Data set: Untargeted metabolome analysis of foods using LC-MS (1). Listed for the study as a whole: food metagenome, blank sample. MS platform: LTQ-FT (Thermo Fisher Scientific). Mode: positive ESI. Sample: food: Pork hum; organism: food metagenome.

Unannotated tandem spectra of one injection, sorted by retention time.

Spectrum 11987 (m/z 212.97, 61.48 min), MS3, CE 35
m/e	195.11
Int.	100

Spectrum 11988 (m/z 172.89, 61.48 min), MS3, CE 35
m/e	153.92	155.14
Int.	30	100

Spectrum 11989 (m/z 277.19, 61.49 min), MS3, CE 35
m/e	135.04	149.09	161.12	163.08	165.06	171.18	175.19	193.15	207.14	217.15	221.15	235.36	241.16	259.26
Int.	19	23	15	15	26	10	9	16	18	10	22	13	40	100

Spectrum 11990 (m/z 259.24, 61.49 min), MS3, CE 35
m/e	98.87	107.01	112.94	129.21	145.05	159.35	160.92	175.14	185.21	189.11	199.26	203.11	231.33	241.27
Int.	7	16	5	3	19	7	18	49	25	16	4	7	14	100

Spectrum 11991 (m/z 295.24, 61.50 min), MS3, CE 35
m/e	138.99	179.00	249.36	253.35	259.25	277.21
Int.	4	3	4	2	5	100

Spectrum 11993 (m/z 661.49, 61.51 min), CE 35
m/e	283.08	564.72	599.47	644.57
Int.	16	65	100	86

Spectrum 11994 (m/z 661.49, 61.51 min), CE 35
m/e	197.88	344.22	374.52	478.24	479.33	499.94	504.42	528.34	544.58	549.07	626.35	630.53	644.25	653.03
Int.	3	8	18	12	5	20	10	11	25	9	33	11	100	23

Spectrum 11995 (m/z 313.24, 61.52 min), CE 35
m/e	277.27	295.25
Int.	2	100

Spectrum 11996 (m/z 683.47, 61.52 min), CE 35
m/e	317.32	335.29	352.20	353.35	525.41	533.44	547.44	565.30	579.47	625.60	628.28	647.44	664.05	665.29
Int.	8	18	4	100	5	4	7	32	4	6	4	18	11	35

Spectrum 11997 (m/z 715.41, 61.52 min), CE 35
m/e	267.08	348.70	349.38	367.20	384.31	385.12	557.03	578.37	596.14	597.16	678.50	679.21	696.32	697.26
Int.	54	4	13	20	22	100	6	4	7	11	5	5	10	22

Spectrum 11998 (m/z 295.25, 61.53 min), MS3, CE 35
m/e	138.88	179.15	259.30	277.27
Int.	3	3	6	100

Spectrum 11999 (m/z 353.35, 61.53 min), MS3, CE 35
m/e	197.01	235.14	317.16	335.29
Int.	6	35	13	100

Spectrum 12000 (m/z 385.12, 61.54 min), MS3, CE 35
m/e	227.00	244.89	266.05	267.06	348.33	349.24	366.24	367.22
Int.	2	3	3	100	3	36	9	54

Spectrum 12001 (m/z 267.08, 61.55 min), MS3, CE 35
m/e	191.16	199.17	201.08	209.04	211.08	218.93	220.98	223.11	229.02	231.19	234.95	237.12	247.06	249.04
Int.	10	13	25	10	100	26	24	48	41	12	10	36	16	64

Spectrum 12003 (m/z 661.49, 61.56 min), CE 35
m/e	228.09	392.97	469.36	493.44	498.19	526.81	542.70	544.34	581.56	591.35	606.44	626.71	644.37	645.41
Int.	12	11	25	17	23	12	18	53	24	17	75	11	100	11

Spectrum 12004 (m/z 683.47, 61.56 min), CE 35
m/e	317.21	335.23	351.35	353.37	385.29	433.29	509.28	525.73	541.78	565.01	589.58	632.51	647.26	665.40
Int.	7	16	7	100	11	8	5	6	5	7	3	7	17	31

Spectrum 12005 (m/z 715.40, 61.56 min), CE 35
m/e	267.15	349.26	367.15	384.41	385.26	478.17	557.09	560.21	578.22	596.08	597.12	678.19	696.24	697.32
Int.	57	18	19	31	100	16	20	16	20	42	15	19	27	25

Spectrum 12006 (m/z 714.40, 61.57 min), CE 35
m/e	265.12	366.26	383.13	384.18	478.13	556.18	557.21	560.23	578.31	596.10	660.14	678.17	695.59	696.35
Int.	21	22	43	38	52	22	41	38	59	100	49	70	22	97

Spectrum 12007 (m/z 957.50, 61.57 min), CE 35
m/e	439.58	455.71	460.89	577.97	579.54	597.60	630.85	661.30	763.90	877.41	903.46	908.51	930.22	938.62
Int.	33	22	11	70	27	39	99	41	60	17	62	45	100	41

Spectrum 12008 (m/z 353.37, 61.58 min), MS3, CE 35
m/e	207.33	235.16	317.17	334.08	335.24	353.30
Int.	15	42	74	9	100	13

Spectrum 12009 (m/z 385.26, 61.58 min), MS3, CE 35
m/e	227.25	244.96	267.10	349.19	367.19
Int.	2	4	100	18	55

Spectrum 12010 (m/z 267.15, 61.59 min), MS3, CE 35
m/e	168.76	174.90	178.88	195.03	198.87	201.04	211.11	220.97	223.15	228.96	237.03	245.23	247.09	249.07
Int.	14	9	18	7	10	21	100	13	74	23	15	10	33	34

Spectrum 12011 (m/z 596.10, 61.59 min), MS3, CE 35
m/e	336.02	348.20	365.97	367.18	437.77	439.38	448.36	460.39	464.27	476.25	478.22	560.20	577.65	578.42
Int.	4	6	3	6	10	13	4	2	14	4	100	22	27	13

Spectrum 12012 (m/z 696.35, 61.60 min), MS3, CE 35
m/e	182.71	364.18	366.21	383.01	470.59	478.43	521.13	560.25	578.41	595.89	596.53	642.38	660.35	678.28
Int.	18	34	13	16	12	17	12	19	84	19	12	15	96	100

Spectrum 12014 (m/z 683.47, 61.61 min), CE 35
m/e	223.84	317.28	335.40	353.18	369.86	438.12	438.80	529.46	565.45	605.58	611.03	629.79	647.65	665.51
Int.	7	23	37	100	9	4	11	8	16	4	4	8	14	49

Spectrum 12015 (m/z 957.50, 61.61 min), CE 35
m/e	472.51	652.47	889.19
Int.	62	22	100

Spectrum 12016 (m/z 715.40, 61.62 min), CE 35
m/e	267.06	349.30	367.13	384.20	385.21	478.29	557.12	578.22	596.17	597.19	678.14	679.28	696.24	697.21
Int.	50	17	28	28	100	20	25	37	48	19	20	15	46	25

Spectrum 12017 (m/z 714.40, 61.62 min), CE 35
m/e	348.30	367.10	384.26	438.15	478.35	556.16	557.18	559.71	560.36	578.27	596.12	660.36	678.34	696.21
Int.	10	11	16	15	21	20	50	11	26	33	100	26	24	95

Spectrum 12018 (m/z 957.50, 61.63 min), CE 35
m/e	399.17	940.33	947.10
Int.	7	18	100

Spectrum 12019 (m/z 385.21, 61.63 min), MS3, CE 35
m/e	226.99	267.10	349.29	367.24
Int.	4	100	23	51

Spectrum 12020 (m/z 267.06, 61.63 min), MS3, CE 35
m/e	155.05	180.83	193.01	201.07	211.11	218.89	221.12	223.11	229.18	235.24	237.12	247.11	249.14	266.99
Int.	6	8	20	44	100	10	7	37	18	10	24	35	77	7

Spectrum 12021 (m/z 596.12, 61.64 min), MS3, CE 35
m/e	348.21	361.55	366.38	438.30	439.27	464.35	478.24	560.26	578.15
Int.	8	17	18	9	7	5	100	8	66

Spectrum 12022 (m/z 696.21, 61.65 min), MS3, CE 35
m/e	349.27	350.03	366.23	366.97	383.15	477.90	542.64	554.25	578.34	642.42	660.01	660.86	677.79	678.46
Int.	14	14	31	17	20	16	17	16	100	22	60	26	19	40

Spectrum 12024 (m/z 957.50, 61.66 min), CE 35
m/e	398.26	799.59	821.14	926.98	930.22
Int.	15	11	41	51	100

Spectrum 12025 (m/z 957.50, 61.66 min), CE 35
m/e	455.38	583.60	627.08	650.08	812.28	826.47	939.70	940.32
Int.	16	9	8	10	10	18	42	100

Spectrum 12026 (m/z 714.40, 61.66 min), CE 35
m/e	383.15	384.20	385.12	438.18	478.29	556.13	557.16	560.09	578.23	596.06	660.13	678.25	695.47	696.37
Int.	32	42	10	16	24	29	50	33	56	100	20	63	16	77

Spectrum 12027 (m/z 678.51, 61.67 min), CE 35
m/e	353.30	479.77	480.66	492.76	519.95	546.32	562.38	586.79	596.62	624.02	642.18	660.38	661.52
Int.	31	84	36	35	32	28	72	24	80	53	20	33	100

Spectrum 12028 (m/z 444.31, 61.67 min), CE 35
m/e	214.97	227.12	385.38	397.86	409.30	425.56
Int.	10	15	25	100	45	28

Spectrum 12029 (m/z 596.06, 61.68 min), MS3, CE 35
m/e	228.43	348.03	383.91	464.21	478.41	578.04
Int.	12	27	18	22	100	24

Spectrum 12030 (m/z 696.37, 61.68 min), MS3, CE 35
m/e	364.15	366.19	367.09	384.29	399.15	464.20	521.31	541.98	560.45	578.29	595.87	599.54	642.53	678.26
Int.	26	43	13	20	15	19	28	20	20	100	31	20	24	83

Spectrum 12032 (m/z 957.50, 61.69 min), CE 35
m/e	297.98	474.07	595.02	797.31	899.59	940.63	944.10
Int.	16	24	2	21	7	100	32

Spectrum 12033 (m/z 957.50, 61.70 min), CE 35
m/e	320.78	352.09	456.36	633.46	847.40	886.04	900.63	941.58
Int.	80	47	11	31	100	7	33	35

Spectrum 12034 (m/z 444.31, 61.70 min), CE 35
m/e	258.59	268.43	296.21	331.12	357.23	367.19	375.87	384.28	398.24	409.10	425.65	426.52	429.58	435.18
Int.	13	51	34	33	31	29	25	77	36	83	100	57	38	86

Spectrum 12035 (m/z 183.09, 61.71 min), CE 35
m/e	128.88	146.87	164.97
Int.	9	50	100

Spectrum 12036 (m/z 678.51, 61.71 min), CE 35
m/e	229.06	480.27	588.53	592.10	638.70	639.93	660.55	661.74
Int.	17	90	51	67	100	89	31	58

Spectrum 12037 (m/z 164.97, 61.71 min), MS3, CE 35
m/e	110.80	128.94	146.95
Int.	4	18	100

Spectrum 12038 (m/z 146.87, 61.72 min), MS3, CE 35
m/e	55.92	68.86	88.96	110.98	128.87
Int.	26	100	12	30	33

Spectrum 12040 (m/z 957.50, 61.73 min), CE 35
m/e	279.02	392.60	437.39	578.56	632.06	698.63	810.19	810.85	839.19
Int.	100	17	21	31	14	38	47	20	75

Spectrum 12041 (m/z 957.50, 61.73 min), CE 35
m/e	576.41	632.67	711.23	737.37	781.40	803.31	872.46	887.50	897.14	899.90
Int.	25	20	12	28	19	29	100	12	21	67

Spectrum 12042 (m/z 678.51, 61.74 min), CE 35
m/e	311.45	325.68	347.31	480.42	494.86
Int.	10	20	8	100	18

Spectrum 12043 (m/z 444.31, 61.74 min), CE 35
m/e	168.26	193.66	236.06	271.28	394.22	395.24	408.53	415.96	426.18	427.55
Int.	7	8	12	30	6	24	12	21	100	16

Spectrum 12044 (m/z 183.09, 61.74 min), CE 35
m/e	129.02	146.91	164.94
Int.	9	51	100

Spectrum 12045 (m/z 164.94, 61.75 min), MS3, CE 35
m/e	68.97	98.93	128.27	128.93	146.91
Int.	4	2	5	29	100

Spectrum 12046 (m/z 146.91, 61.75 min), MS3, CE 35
m/e	68.87	111.09	129.01
Int.	100	6	7

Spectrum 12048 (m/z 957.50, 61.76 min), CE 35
m/e	611.26	621.47	648.75
Int.	54	100	37

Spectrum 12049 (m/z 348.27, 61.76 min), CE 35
m/e	155.99	172.90	173.87	196.13	212.93	213.88	214.50	253.18	278.25	295.69	296.34	313.07	314.16	331.16
Int.	13	80	100	14	35	46	5	6	4	22	83	26	72	32

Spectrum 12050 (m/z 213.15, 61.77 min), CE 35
m/e	154.88	195.02
Int.	2	100

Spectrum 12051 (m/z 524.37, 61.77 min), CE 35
m/e	184.12	506.45
Int.	15	100

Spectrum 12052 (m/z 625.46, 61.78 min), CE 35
m/e	264.34	265.39	283.26	301.23	326.15	426.79	445.50	460.03	559.61	571.26	589.52	606.54	607.33	616.78
Int.	10	18	25	11	8	6	7	7	11	12	24	30	100	17

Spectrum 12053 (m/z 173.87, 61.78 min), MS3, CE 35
m/e	111.05
Int.	100

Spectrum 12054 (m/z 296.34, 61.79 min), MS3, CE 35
m/e	135.25	260.30	278.27
Int.	3	4	100

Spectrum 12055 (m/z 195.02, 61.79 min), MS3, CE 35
m/e	97.12	99.05	109.12	120.78	132.96	135.08	149.14	151.19	159.18	162.07	166.89	177.13
Int.	5	11	15	6	30	37	78	32	60	5	8	100

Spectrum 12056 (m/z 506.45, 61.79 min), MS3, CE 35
m/e	209.04	447.38
Int.	7	100

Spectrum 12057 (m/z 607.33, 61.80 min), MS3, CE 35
m/e	159.87	264.41	265.32	282.31	283.38	374.22	385.71	391.14	417.01	443.94	445.33	553.78	571.60	589.26
Int.	19	41	25	30	30	17	40	36	36	68	100	20	25	32

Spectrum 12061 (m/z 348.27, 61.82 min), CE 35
m/e	155.19	156.16	172.31	172.97	173.98	213.00	214.03	253.14	275.32	296.20	313.11	314.12	331.06	331.80
Int.	21	10	17	75	100	55	54	10	6	79	47	65	41	20

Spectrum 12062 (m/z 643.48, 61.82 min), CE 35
m/e	299.13	361.23	392.11	452.67	470.80	542.78	588.18	615.57	616.63	619.66	623.86	624.89	625.58	634.07
Int.	23	24	20	14	18	42	39	20	17	14	100	24	61	14

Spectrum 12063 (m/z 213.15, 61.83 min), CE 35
m/e	155.06	195.01	200.91	203.69	204.74
Int.	2	100	2	6	4

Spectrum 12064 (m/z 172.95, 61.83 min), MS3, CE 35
m/e	155.25
Int.	100

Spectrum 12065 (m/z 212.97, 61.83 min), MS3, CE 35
m/e	77.51	195.10
Int.	66	100

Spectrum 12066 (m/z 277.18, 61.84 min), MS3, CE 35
m/e	135.10	149.15	161.12	163.04	165.14	175.22	193.06	207.17	217.23	221.19	231.23	235.21	241.27	259.16
Int.	28	37	19	24	28	17	17	24	20	31	30	20	39	100

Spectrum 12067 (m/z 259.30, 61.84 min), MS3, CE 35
m/e	119.09	145.01	156.91	159.28	161.09	171.19	173.09	191.33	201.14	203.19	213.12	231.29	241.17
Int.	48	57	100	27	16	17	31	63	71	20	12	23	71

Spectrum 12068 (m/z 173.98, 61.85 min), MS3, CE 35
m/e	83.76
Int.	100

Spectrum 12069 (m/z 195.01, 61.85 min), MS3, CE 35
m/e	80.99	95.18	97.00	98.56	110.88	133.27	135.07	136.99	148.98	153.01	159.01	165.15	166.96	177.16
Int.	15	13	11	9	5	13	38	6	97	7	55	7	11	100

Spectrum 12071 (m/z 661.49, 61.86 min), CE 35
m/e	232.09	369.37	379.23	401.25	465.33	485.41	496.17	509.27	597.98	599.21	617.71	621.81	625.08	629.12
Int.	36	42	17	19	96	57	65	81	41	44	51	100	45	36

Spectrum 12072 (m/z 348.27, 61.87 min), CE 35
m/e	155.03	172.92	195.14	212.95	277.03	295.20	312.38	313.11	330.37
Int.	13	100	5	58	2	56	16	40	5

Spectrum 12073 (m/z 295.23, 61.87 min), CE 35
m/e	171.00	179.10	259.27	277.18
Int.	2	2	4	100

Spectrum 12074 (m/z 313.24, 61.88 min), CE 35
m/e	277.17	295.27
Int.	6	100

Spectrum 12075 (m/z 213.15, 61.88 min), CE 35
m/e	195.05
Int.	100

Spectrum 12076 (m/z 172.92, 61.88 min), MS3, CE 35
m/e	155.09
Int.	100

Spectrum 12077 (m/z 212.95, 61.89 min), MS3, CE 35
m/e	188.22	195.09
Int.	56	100

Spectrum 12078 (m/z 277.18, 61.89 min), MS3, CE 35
m/e	134.97	147.08	149.01	161.09	163.05	165.07	185.05	189.18	199.16	207.12	217.28	231.16	241.17	259.30
Int.	19	13	26	11	21	30	10	10	10	22	15	16	42	100

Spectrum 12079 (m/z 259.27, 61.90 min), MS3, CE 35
m/e	97.06	129.18	141.07	171.25	173.26	175.07	189.00	192.33	199.06	231.33	240.26	241.31
Int.	6	15	18	10	43	92	29	51	29	6	8	100

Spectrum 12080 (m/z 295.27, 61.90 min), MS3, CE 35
m/e	135.19	139.01	144.89	151.14	184.95	218.82	235.34	241.25	249.28	259.28	277.17
Int.	3	2	2	3	3	4	3	2	10	9	100

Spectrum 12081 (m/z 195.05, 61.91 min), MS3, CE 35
m/e	82.87	94.96	99.00	110.94	121.12	133.05	134.91	149.10	151.74	153.07	159.09	167.03	176.58	177.22
Int.	4	22	14	7	9	7	79	95	8	11	93	7	14	100

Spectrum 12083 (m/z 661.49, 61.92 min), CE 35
m/e	568.82	570.02	606.97	625.09	629.67
Int.	78	100	22	42	40

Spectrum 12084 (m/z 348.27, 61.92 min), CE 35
m/e	155.03	172.96	195.11	212.42	213.06	295.17	312.51	313.16	330.31
Int.	11	79	3	14	100	52	21	27	6

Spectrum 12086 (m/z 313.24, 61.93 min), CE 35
m/e	277.30	295.19
Int.	5	100

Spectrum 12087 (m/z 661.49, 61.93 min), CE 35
m/e	335.36	347.21	373.39	418.23	483.27	490.05	497.42	501.39	583.44	588.36	609.39	630.44	643.92	644.55
Int.	14	12	18	46	11	19	69	26	100	23	13	47	64	27

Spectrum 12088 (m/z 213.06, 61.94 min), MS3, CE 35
m/e	156.98	188.37	195.14	205.65
Int.	6	40	100	14

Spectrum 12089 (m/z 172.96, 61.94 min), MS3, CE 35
m/e	155.06
Int.	100

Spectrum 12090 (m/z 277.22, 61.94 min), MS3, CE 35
m/e	135.02	149.01	159.10	162.94	165.07	175.12	181.12	207.27	221.07	231.34	235.11	241.15	249.36	259.20
Int.	29	20	23	28	13	29	13	35	15	15	19	49	12	100
